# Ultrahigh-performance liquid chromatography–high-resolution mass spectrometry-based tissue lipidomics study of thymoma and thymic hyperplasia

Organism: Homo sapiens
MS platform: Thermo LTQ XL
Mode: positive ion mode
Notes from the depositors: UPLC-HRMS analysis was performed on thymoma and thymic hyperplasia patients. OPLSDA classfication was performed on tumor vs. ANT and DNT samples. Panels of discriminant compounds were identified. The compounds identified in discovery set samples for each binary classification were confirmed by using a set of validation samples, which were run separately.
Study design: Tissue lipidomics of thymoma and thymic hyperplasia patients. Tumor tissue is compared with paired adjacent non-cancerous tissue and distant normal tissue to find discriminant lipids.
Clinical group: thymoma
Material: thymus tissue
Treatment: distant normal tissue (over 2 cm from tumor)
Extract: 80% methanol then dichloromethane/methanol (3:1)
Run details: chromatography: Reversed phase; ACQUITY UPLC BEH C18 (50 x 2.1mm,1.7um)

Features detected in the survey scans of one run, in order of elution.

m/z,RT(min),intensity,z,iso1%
173.201,0.03,5.6e3,-,-
177.033,0.13,5.6e4,-,-
117.138,0.18,7.7e4,-,-
137.045,0.26,5.1e4,-,-
117.138,0.30,8.1e4,-,-
196.824,0.34,5.3e3,-,-
302.305,0.37,2.2e4,-,-
359.370,0.37,6.8e3,-,-
488.392,0.37,4.2e3,1,27
117.138,0.41,7.5e4,-,-
384.346,0.43,4.9e4,1,23
358.367,0.43,4.4e4,-,-
374.361,0.43,9.0e3,-,-
502.313,0.45,5.3e3,-,-
289.207,0.48,5.0e4,-,-
368.253,0.48,2.4e4,-,-
288.217,0.48,1.4e4,-,-
506.177,0.48,5.0e3,-,-
749.514,0.50,7.7e4,1,34
104.109,0.50,2.0e4,-,-
114.066,0.52,5.6e4,-,-
358.200,0.52,4.4e4,-,-
120.101,0.52,3.9e4,-,-
194.138,0.52,3.7e4,-,-
182.103,0.52,2.9e4,-,-
652.407,0.52,2.4e4,1,37
296.220,0.52,1.6e4,-,-
696.434,0.52,1.3e4,-,-
379.246,0.52,8.7e3,-,-
577.402,0.52,6.4e3,-,-
608.382,0.53,6.0e4,1,18
136.061,0.53,5.4e4,-,-
151.096,0.53,5.0e4,-,-
126.127,0.53,4.8e4,-,-
195.122,0.53,3.5e4,-,-
192.123,0.53,3.0e4,-,-
525.284,0.53,3.0e4,-,-
345.271,0.53,2.8e4,-,-
481.266,0.53,2.2e4,-,-
127.072,0.53,1.2e4,-,-
